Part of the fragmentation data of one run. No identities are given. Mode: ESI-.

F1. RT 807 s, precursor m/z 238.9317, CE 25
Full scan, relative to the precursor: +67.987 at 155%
strong (>30%): 102.9556
medium (5-30%): 112.9845 195.1389 223.1245 205.1542
weak (<5%): 157.0639

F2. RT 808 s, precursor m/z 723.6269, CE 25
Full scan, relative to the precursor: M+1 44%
strong (>30%): 170.9024 256.1844 79.0727 146.0547 414.6771 115.1029 123.8287

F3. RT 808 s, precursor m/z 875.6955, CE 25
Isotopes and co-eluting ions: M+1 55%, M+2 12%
strong (>30%): 368.3495 100.1028 512.3287 138.9296 102.9557

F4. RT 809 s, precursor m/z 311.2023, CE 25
strong (>30%): 174.9554 311.1996
medium (5-30%): 149.0964 146.9603 217.9945 240.7655
weak (<5%): 202.1381

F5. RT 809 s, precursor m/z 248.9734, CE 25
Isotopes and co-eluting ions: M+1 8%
strong (>30%): 248.9731
weak (<5%): 112.9844

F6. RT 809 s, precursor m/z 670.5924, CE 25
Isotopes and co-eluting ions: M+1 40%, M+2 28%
strong (>30%): 97.4777 250.9129 234.0378 290.6630 116.4910 208.8908 90.7215

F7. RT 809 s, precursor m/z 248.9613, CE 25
strong (>30%): 112.9844

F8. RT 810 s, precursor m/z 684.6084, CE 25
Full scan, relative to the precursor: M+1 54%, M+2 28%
strong (>30%): 85.0450 213.0519 217.2059 92.1216 154.1278

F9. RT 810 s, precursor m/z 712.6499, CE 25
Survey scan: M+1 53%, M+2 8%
strong (>30%): 666.6404 580.7339
medium (5-30%): 267.2338 422.4021 410.3978 80.0581 305.8493 408.9874 580.5986

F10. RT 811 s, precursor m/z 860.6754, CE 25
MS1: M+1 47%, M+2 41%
strong (>30%): 800.6725 860.6735 112.9838 94.0914 629.1851 287.7753 537.5226
medium (5-30%): 332.6613 199.0130

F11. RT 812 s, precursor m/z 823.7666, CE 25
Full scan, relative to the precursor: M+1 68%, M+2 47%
strong (>30%): 805.0837 603.3560 391.6946 154.0319 475.1672 139.8264 234.2776

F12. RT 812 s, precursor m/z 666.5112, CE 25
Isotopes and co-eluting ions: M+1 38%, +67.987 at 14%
strong (>30%): 241.2174 580.7063 377.2097 152.9951 288.2917
medium (5-30%): 78.9572 666.5088 342.3858 540.3983 231.0028 473.4158 396.4183 182.8937 111.1459

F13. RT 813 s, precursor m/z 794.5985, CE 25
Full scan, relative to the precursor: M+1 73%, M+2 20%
strong (>30%): 158.9746 115.9195 100.9323
medium (5-30%): 373.4499 418.3284 352.8461 378.3875
weak (<5%): 102.9554 159.8814 231.7618

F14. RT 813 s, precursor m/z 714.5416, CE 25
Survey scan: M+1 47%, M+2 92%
strong (>30%): 78.9175
medium (5-30%): 238.9306 102.9551
weak (<5%): 112.9840 306.9182 601.1354 441.2278 134.0914 316.3183 299.0267 100.0045

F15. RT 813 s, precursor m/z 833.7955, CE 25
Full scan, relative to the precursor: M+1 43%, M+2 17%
strong (>30%): 734.7668 281.2491 746.7623 404.9109 655.9962 454.7385 486.5196 85.9495

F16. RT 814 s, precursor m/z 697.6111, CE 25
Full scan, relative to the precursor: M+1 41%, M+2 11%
strong (>30%): 147.0965 634.0776 323.1888 620.2568 605.2680

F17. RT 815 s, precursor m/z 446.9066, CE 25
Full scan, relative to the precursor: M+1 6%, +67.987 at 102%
strong (>30%): 174.9552 97.4799 242.9430
medium (5-30%): 199.4216 158.3122 257.1679 201.4875 92.7503 96.5492 119.1870

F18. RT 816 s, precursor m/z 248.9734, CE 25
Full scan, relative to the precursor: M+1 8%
strong (>30%): 248.9732
weak (<5%): 112.9844

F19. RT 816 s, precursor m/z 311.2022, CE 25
strong (>30%): 311.1995 174.9554
medium (5-30%): 149.0964 293.2132 146.9605
weak (<5%): 122.9124 157.8960

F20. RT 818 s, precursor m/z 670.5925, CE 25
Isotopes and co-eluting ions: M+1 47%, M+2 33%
strong (>30%): 97.4788 280.4296 314.1414 102.9190 173.2484

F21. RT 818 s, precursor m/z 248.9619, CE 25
strong (>30%): 112.9844

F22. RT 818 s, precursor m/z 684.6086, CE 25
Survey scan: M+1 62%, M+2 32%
strong (>30%): 113.1488 415.9290 114.8817 75.0983 89.1234

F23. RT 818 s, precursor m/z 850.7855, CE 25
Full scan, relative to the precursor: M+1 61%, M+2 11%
strong (>30%): 531.2358 724.9266 768.4493 306.9182 79.9889 468.7117 280.1208 710.4493

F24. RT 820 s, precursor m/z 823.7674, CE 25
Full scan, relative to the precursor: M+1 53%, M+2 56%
strong (>30%): 177.1089 177.1253 192.8600 261.9808 89.8985

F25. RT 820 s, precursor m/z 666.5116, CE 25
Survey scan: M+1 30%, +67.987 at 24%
strong (>30%): 241.2168 288.2919 152.9949
medium (5-30%): 377.2074 666.5041 192.9903 543.7555 182.0147 395.2224 214.1707 376.2813 244.1200

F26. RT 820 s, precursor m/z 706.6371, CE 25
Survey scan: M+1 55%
strong (>30%): 580.7533 660.6361 580.6700 94.9235
medium (5-30%): 350.2740 105.0138 398.9530

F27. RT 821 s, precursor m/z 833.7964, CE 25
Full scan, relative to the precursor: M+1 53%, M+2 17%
strong (>30%): 815.9320 182.9265 295.2319 508.2919 245.9134 220.1341

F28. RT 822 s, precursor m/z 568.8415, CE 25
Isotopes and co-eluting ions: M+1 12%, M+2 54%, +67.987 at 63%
strong (>30%): 102.9553 228.9020 128.0117 416.9713 92.9260 81.0043 113.0108

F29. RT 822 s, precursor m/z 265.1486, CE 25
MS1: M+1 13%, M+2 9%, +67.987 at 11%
strong (>30%): 265.1477
medium (5-30%): 219.8456 96.9585 101.9131

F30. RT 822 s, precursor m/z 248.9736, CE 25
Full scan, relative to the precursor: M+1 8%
strong (>30%): 248.9732
weak (<5%): 112.9843

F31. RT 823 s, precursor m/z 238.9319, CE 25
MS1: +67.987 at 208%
strong (>30%): 102.9555
medium (5-30%): 195.1385 112.9838
weak (<5%): 158.9250

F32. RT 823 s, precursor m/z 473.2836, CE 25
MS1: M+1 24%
strong (>30%): 473.2833
medium (5-30%): 172.9649 447.9223 226.8275 184.8133 340.3585

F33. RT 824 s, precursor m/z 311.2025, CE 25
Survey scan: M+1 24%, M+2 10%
strong (>30%): 311.2000 174.9551
medium (5-30%): 149.0965
weak (<5%): 121.1328

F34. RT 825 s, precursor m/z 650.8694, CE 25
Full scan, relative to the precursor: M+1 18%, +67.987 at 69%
strong (>30%): 242.9426 174.9553 310.9333
medium (5-30%): 561.8130 121.0493

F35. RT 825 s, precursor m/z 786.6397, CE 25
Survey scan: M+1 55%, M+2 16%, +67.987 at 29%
strong (>30%): 337.3106
medium (5-30%): 242.9423 786.6364 281.2483 174.9555 179.9369 398.7048 557.7455 446.9068 488.1404

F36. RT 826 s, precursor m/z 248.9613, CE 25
strong (>30%): 112.9844

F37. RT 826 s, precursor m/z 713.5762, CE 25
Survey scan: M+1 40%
strong (>30%): 283.2638 631.7241 598.9721 358.7987 304.0359 121.1598

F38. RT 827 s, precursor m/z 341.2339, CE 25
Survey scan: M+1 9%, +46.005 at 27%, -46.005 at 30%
strong (>30%): 297.2431 341.2335
medium (5-30%): 75.0068 245.1735

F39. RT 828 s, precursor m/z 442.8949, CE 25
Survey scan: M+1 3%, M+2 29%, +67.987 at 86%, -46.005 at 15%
strong (>30%): 102.9555 238.9312
medium (5-30%): 112.9844 170.0450 78.9977

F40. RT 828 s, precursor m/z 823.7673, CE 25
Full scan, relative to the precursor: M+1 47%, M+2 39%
strong (>30%): 681.5023 151.8263 174.1016 253.0215 310.9773 158.9741 208.0772 111.0971

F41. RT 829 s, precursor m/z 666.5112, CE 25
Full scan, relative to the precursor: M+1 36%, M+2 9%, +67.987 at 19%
strong (>30%): 241.2166 152.9950 377.2098 666.5083 288.2919
medium (5-30%): 515.0536 227.7653 363.3798 135.0538 137.0736 118.9182

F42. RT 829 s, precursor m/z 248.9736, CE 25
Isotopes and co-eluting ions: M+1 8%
strong (>30%): 248.9732
weak (<5%): 112.9844

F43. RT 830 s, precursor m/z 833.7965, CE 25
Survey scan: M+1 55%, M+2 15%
strong (>30%): 746.7560 734.7679 184.9161 178.0658 720.5776 416.3066 110.9007 625.5063 166.9336

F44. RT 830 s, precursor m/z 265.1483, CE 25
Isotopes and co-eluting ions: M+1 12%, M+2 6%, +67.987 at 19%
strong (>30%): 265.1479 97.4770
medium (5-30%): 219.8453 96.9583 78.5409 81.6064 139.2577 89.3955

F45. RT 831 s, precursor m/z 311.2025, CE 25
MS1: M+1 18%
strong (>30%): 311.1988 174.9552
medium (5-30%): 149.0963 146.9599 75.8825
weak (<5%): 150.9570 104.0378 76.0515

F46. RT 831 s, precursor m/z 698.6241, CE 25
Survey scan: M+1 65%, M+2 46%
strong (>30%): 178.1180 584.7083 477.9692 231.2338 152.1977 146.0131

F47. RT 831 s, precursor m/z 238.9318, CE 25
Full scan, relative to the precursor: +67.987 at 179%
strong (>30%): 102.9555
medium (5-30%): 112.9842 195.1388
weak (<5%): 209.9896

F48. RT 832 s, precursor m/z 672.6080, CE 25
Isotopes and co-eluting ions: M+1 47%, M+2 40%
strong (>30%): 580.7477 139.3210 340.3964 129.9299 76.7822 101.1813 196.7509 97.4756

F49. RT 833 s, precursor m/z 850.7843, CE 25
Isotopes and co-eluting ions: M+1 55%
strong (>30%): 97.4781 238.9303 87.8811 390.6380 253.1969 225.5261 147.7779
medium (5-30%): 93.1967

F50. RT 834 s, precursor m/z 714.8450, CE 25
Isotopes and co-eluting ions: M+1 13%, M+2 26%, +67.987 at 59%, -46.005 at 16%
strong (>30%): 238.9314 580.7507 102.9551 306.9189 80.9148 112.9840 309.6791
medium (5-30%): 580.6679 616.6081 343.2709 541.0035 594.5919

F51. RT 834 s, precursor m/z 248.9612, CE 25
strong (>30%): 112.9843

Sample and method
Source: Homo sapiens
Acquired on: Thermo Q Exactive Orbitrap
Extract: methanol-chloroform lipid extraction
Material: renal cancer cells
Method: negative ion mode
Genotype: STBD1 knockdown (shSTBD1)
Strain: RCC4
Medium: DMEM with 10% fetal bovine serum
Title: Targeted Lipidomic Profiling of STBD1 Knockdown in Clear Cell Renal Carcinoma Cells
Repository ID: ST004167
